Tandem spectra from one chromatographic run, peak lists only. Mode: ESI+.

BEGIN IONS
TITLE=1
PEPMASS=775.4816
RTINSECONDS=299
89.055 1
133.083 1
255.233 1
283.264 2
284.262 1
355.283 2
445.233 2
446.237 1
461.230 1
771.448 1
771.970 1
772.487 1
775.480 100
END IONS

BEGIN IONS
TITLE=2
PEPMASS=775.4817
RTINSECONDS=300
133.082 1
177.113 1
255.230 1
256.236 1
283.263 3
284.268 1
355.281 1
445.232 1
771.961 1
772.546 1
773.512 1
775.480 100
END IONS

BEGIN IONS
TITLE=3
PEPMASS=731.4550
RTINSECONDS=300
89.054 1
133.081 1
177.109 1
255.233 1
283.263 4
284.265 1
468.377 1
728.450 1
729.433 1
729.541 1
731.454 100
END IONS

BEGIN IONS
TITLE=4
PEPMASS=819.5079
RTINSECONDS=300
177.112 1
255.233 4
256.234 1
283.260 3
284.269 1
399.305 3
451.275 1
481.272 1
815.476 1
816.551 1
817.491 1
817.535 1
817.569 1
819.507 100
END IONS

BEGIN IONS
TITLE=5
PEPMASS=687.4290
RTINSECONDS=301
89.055 2
133.082 2
177.111 2
221.143 1
283.262 6
284.271 1
309.277 1
355.283 1
375.201 1
667.453 1
684.696 1
685.412 4
685.522 1
687.429 100
END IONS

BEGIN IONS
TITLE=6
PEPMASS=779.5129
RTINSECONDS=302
89.053 2
133.082 2
177.109 1
221.139 1
283.263 8
284.270 1
309.281 1
355.283 1
775.480 8
775.557 2
776.482 8
777.478 3
777.546 1
779.512 100
END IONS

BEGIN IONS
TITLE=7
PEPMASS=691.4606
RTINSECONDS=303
184.070 2
217.098 1
256.234 1
283.261 1
309.281 1
365.137 1
463.241 1
687.432 1
687.919 1
688.429 3
689.418 2
689.455 2
689.503 1
691.460 100
END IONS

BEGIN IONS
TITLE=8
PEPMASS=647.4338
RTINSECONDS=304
133.080 1
184.083 1
221.129 1
283.263 1
309.281 1
337.106 13
338.107 1
549.342 1
631.409 1
644.411 3
644.486 1
645.411 2
645.459 2
647.433 100
END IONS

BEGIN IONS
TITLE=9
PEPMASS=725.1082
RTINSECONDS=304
89.054 4
133.081 4
177.110 6
255.231 4
283.262 39
284.266 4
721.384 5
721.506 27
721.937 9
722.435 5
722.510 19
723.117 16
723.457 18
725.105 100
END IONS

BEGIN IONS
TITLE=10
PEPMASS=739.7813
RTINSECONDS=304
89.054 3
133.080 5
177.110 7
232.129 3
283.262 26
284.268 5
309.282 3
735.494 3
736.482 9
737.448 3
737.486 6
737.794 10
738.126 10
739.781 100
END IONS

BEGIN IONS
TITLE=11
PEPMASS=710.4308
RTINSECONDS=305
89.054 4
133.082 5
166.091 3
177.108 6
283.262 26
284.268 5
365.136 9
367.246 33
368.248 5
707.493 28
708.444 18
708.491 17
708.777 14
710.430 100
END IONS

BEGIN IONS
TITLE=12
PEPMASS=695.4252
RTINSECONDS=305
89.054 8
133.082 6
177.111 4
184.070 10
188.100 4
210.112 3
221.138 4
283.263 36
284.268 6
692.463 6
693.423 5
693.465 5
693.767 16
695.420 100
END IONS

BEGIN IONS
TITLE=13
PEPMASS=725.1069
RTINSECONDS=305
89.053 4
133.083 9
144.071 4
177.112 6
283.264 24
721.373 7
721.442 10
721.504 25
721.932 11
722.450 9
722.511 23
723.122 12
723.448 17
725.105 100
END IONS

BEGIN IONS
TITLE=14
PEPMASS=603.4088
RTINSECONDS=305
87.033 2
109.097 2
111.106 2
163.072 3
256.163 2
261.106 4
365.142 2
409.360 3
525.285 2
589.410 8
600.375 8
601.378 11
601.433 5
603.408 100
END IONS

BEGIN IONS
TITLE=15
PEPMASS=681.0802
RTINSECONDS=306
89.054 6
133.082 4
177.111 4
283.263 24
284.267 8
337.103 14
338.105 4
365.137 11
366.140 3
677.479 18
678.484 10
679.090 12
679.427 19
681.078 100
END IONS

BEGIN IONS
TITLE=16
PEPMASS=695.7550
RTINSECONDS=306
89.053 4
133.084 6
166.087 5
177.108 4
184.071 6
254.142 4
283.263 26
284.267 5
692.502 6
693.429 6
693.493 6
693.775 12
694.100 10
695.755 100
END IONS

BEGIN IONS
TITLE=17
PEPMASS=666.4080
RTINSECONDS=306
89.055 6
133.081 9
144.075 4
166.085 5
177.110 8
188.100 5
232.127 6
283.264 34
284.265 6
663.464 32
664.413 15
664.461 11
664.751 10
666.402 100
END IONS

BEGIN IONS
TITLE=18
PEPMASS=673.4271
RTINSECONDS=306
89.055 11
133.083 46
168.105 9
177.111 27
188.101 8
221.139 10
279.822 7
283.262 100
284.267 23
309.274 8
311.294 8
670.413 7
671.396 16
671.726 10
END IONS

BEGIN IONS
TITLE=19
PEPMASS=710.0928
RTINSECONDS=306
133.083 13
283.263 41
284.271 9
309.275 5
365.135 19
367.246 17
686.058 5
706.404 9
706.467 10
707.423 11
707.490 35
708.440 31
708.489 14
710.092 100
END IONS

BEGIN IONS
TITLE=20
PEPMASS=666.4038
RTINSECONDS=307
89.053 4
133.083 5
146.090 3
177.110 4
188.102 2
221.137 4
232.130 3
283.262 21
284.264 4
663.410 4
663.460 8
664.412 14
664.749 12
666.403 100
END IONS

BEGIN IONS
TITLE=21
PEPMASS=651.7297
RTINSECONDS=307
89.055 4
133.082 9
177.109 7
210.114 4
283.261 28
284.268 6
337.104 20
648.427 4
648.466 5
649.425 6
649.472 4
649.733 9
650.079 11
651.727 100
END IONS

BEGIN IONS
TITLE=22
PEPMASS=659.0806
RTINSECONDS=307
89.055 11
133.081 31
166.086 16
177.111 23
283.262 100
284.265 15
311.293 17
655.400 10
655.892 10
656.396 11
656.421 12
656.724 14
657.061 11
657.382 19
END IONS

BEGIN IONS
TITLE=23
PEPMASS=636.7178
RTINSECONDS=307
89.055 4
133.082 6
166.087 4
177.109 3
188.102 5
210.111 3
232.127 3
283.262 24
284.266 5
307.217 3
633.449 17
634.457 13
635.064 15
636.716 100
END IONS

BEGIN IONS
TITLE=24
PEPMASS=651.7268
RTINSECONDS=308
133.081 14
144.075 5
177.108 5
188.101 4
283.263 27
284.268 4
337.103 37
338.106 12
648.459 17
649.422 6
649.457 7
649.739 16
650.075 10
651.726 100
END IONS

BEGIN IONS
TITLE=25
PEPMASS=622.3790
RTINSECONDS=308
166.087 6
221.140 7
283.262 35
284.264 8
289.945 8
393.970 12
455.988 6
477.989 10
540.003 27
558.015 11
619.436 14
620.387 12
620.720 6
622.376 100
END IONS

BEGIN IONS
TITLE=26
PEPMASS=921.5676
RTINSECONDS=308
133.084 4
144.073 2
171.139 2
283.261 15
284.267 4
287.173 2
311.291 3
312.295 2
917.512 2
918.588 2
919.086 13
919.558 21
920.060 19
921.563 100
END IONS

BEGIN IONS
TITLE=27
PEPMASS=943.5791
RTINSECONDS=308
89.054 3
133.081 4
171.136 3
188.102 3
227.197 4
283.264 12
284.267 5
311.296 3
939.617 4
941.095 10
941.559 18
941.806 3
942.068 31
943.577 100
END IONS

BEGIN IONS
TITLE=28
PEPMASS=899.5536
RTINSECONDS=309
89.054 3
133.081 6
171.137 5
177.110 4
227.198 4
228.202 2
283.262 17
284.263 3
896.076 2
897.074 14
897.547 35
897.774 3
898.039 27
899.552 100
END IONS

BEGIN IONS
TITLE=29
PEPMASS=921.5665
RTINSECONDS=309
133.084 5
166.088 3
171.133 4
227.201 6
283.259 12
284.264 4
311.293 10
917.587 3
918.556 6
919.087 20
919.553 36
919.792 16
920.053 47
921.565 100
END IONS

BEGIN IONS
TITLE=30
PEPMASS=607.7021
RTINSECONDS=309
89.054 7
133.080 10
144.074 6
146.090 5
177.109 6
283.261 40
604.389 8
604.449 20
605.351 6
605.388 6
605.447 11
605.706 7
606.042 6
607.701 100
END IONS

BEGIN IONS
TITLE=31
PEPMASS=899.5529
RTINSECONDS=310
117.087 5
133.081 4
171.130 5
188.100 6
283.261 12
284.265 4
311.296 5
896.538 7
897.074 12
897.541 96
897.620 11
897.801 14
898.039 100
899.554 78
END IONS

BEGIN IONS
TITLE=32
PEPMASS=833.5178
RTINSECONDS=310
133.081 8
171.134 9
177.112 2
227.201 7
228.203 3
283.262 13
284.265 4
311.296 3
829.517 3
830.023 2
831.037 9
831.503 60
832.002 64
833.516 100
END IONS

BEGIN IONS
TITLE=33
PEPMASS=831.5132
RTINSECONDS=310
89.054 21
133.082 64
171.136 93
177.110 41
227.198 100
228.204 26
283.262 77
284.264 25
311.301 18
827.524 42
828.478 29
828.514 23
829.012 34
829.516 66
END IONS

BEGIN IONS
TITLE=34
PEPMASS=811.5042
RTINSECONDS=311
133.082 5
171.137 10
227.199 16
283.264 11
284.271 3
297.281 3
337.106 3
807.505 4
808.006 5
808.490 3
809.019 14
809.488 95
809.988 82
811.504 100
END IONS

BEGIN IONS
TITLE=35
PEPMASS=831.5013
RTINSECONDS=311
89.055 3
133.083 7
166.085 2
171.137 9
172.143 2
227.197 17
228.201 3
283.262 14
311.298 4
827.520 11
828.516 9
829.019 6
829.517 9
831.500 100
END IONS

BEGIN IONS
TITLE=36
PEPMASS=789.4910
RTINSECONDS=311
133.081 4
171.136 14
177.111 3
199.166 3
227.202 18
228.203 4
283.264 13
284.267 3
786.018 3
786.485 6
787.009 12
787.475 57
787.977 58
789.488 100
END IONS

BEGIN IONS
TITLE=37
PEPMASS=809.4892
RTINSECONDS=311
133.082 6
171.135 15
227.199 21
228.201 3
283.260 10
311.294 4
495.252 4
798.493 4
805.535 4
806.464 4
806.553 4
807.014 10
807.519 8
809.488 100
END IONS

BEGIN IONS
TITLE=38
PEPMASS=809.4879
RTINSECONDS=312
133.083 4
171.135 16
184.072 5
227.200 15
283.263 5
311.291 5
337.104 3
365.130 3
465.335 3
805.497 3
806.523 6
807.007 10
807.504 10
809.489 100
END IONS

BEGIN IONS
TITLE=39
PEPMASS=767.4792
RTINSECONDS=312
89.052 4
133.082 7
171.136 22
177.112 6
199.164 3
227.200 18
265.171 3
283.265 16
297.277 13
298.176 4
765.005 12
765.462 81
765.964 83
767.478 100
END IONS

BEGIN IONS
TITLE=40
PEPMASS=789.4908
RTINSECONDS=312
89.055 3
133.081 4
171.135 12
177.108 4
227.201 16
283.266 7
284.267 3
785.487 4
786.001 3
786.496 4
787.010 6
787.475 100
787.976 88
789.489 56
END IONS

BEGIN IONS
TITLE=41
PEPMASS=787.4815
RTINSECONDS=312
89.054 4
133.083 8
171.136 15
177.111 4
227.199 20
228.199 3
283.263 7
297.282 3
471.235 4
783.489 12
784.490 9
784.994 7
785.486 7
787.471 100
END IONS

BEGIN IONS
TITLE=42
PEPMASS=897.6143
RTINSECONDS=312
133.083 3
177.109 2
223.140 2
411.366 2
457.296 2
743.476 2
803.449 2
847.148 2
893.564 2
893.631 4
894.537 2
894.589 5
895.537 3
897.609 100
END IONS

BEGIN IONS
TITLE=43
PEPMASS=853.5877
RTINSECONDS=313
177.111 2
227.197 1
311.291 2
849.486 2
849.547 1
849.623 2
849.988 1
850.536 1
850.632 3
851.035 1
851.499 2
851.537 2
851.616 1
853.587 100
END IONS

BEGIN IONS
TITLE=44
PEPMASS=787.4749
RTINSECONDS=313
89.053 3
133.083 8
171.135 11
177.109 5
227.201 12
228.201 2
311.293 4
776.483 3
783.484 10
784.492 6
784.540 3
784.989 4
785.495 7
787.473 100
END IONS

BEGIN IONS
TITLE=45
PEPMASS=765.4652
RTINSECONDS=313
89.054 6
133.082 4
171.136 9
172.140 2
221.135 2
227.201 13
228.205 5
297.278 4
761.565 3
762.453 3
762.536 4
762.977 4
763.483 9
765.463 100
END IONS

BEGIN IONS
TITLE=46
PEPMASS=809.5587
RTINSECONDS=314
89.054 2
133.082 2
184.074 1
227.201 2
311.299 2
337.102 1
449.305 1
496.262 1
805.498 2
805.628 1
806.509 2
806.588 1
807.514 2
809.559 100
END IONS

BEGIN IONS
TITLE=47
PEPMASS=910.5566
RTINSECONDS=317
133.080 4
283.266 4
311.294 21
312.299 5
343.248 3
601.316 4
906.560 13
907.066 13
907.565 8
907.908 2
908.253 3
908.563 11
908.901 11
910.553 100
END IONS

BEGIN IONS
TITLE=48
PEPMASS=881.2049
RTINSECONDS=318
89.054 2
124.075 2
133.083 3
166.089 3
177.109 4
311.294 19
312.297 5
365.761 2
387.277 2
877.571 3
877.901 3
879.215 12
879.547 22
881.203 100
END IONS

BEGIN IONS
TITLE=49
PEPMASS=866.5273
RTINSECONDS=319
89.055 3
133.082 8
166.088 3
177.112 4
232.128 5
283.262 24
311.294 30
312.297 5
862.529 7
863.033 7
863.529 5
864.538 17
864.876 21
866.526 100
END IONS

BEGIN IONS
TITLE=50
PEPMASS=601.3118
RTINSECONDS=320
89.054 3
133.081 4
146.091 2
177.109 3
259.032 3
311.293 11
312.298 2
315.095 9
471.175 2
499.243 4
527.238 5
528.241 2
545.248 4
601.312 100
END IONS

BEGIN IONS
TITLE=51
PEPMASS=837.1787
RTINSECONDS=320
89.053 2
133.081 4
144.073 2
166.087 2
177.109 4
188.102 2
283.265 2
311.294 30
312.298 8
833.539 2
834.203 3
835.189 14
835.522 21
837.174 100
END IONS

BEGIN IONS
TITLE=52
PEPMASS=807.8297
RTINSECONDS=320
89.054 3
133.083 6
166.089 2
177.110 6
188.100 2
221.136 2
311.294 32
312.297 6
803.513 13
804.514 29
805.519 10
805.838 16
806.174 22
807.826 100
END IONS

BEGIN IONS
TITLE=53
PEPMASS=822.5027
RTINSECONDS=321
89.054 2
133.083 5
144.073 2
166.088 2
177.110 5
188.101 2
283.262 10
311.295 33
312.298 6
819.015 3
819.512 3
820.516 12
820.849 16
822.501 100
END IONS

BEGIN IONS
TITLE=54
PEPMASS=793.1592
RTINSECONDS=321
89.054 4
133.083 7
166.087 3
177.111 6
188.100 2
221.137 3
254.141 2
265.160 2
311.295 45
312.297 8
365.260 2
791.164 12
791.499 17
793.150 100
END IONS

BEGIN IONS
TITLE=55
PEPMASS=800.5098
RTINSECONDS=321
89.054 13
133.082 18
144.073 5
177.110 15
188.100 4
199.122 4
221.138 9
232.127 5
265.162 5
311.294 100
312.298 25
798.143 6
798.472 6
798.807 5
END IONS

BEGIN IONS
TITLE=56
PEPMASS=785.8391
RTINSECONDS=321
89.054 16
124.077 5
133.082 23
144.073 4
166.087 5
177.109 15
188.102 4
210.115 4
221.137 8
283.261 5
284.267 3
311.294 100
312.298 22
783.799 4
END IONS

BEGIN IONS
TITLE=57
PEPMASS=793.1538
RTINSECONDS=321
89.055 4
133.082 6
144.072 2
166.088 3
177.109 4
188.103 3
221.136 2
311.294 31
312.297 7
789.505 2
789.850 2
791.163 19
791.500 21
793.151 100
END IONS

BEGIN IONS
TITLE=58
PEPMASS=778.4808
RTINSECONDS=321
89.054 4
124.076 2
133.082 7
166.089 3
177.111 5
188.102 3
221.138 2
232.129 2
283.263 3
311.294 40
312.297 10
776.487 12
776.822 17
778.476 100
END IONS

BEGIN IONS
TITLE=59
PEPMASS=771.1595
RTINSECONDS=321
89.053 13
133.082 22
144.075 4
155.096 4
166.088 4
177.110 14
188.102 5
199.123 4
210.114 5
221.138 9
232.130 4
265.163 6
311.294 100
312.298 23
END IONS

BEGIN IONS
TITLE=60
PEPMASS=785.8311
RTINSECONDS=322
89.054 12
133.082 19
166.089 7
177.110 12
188.100 6
210.115 5
221.140 9
232.129 5
311.295 100
312.299 20
782.796 5
783.465 6
783.801 7
784.135 6
END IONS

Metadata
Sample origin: Homo sapiens
MS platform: maXis
Run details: material: skin; clinical group: healthy
Title: DrugMetabolism
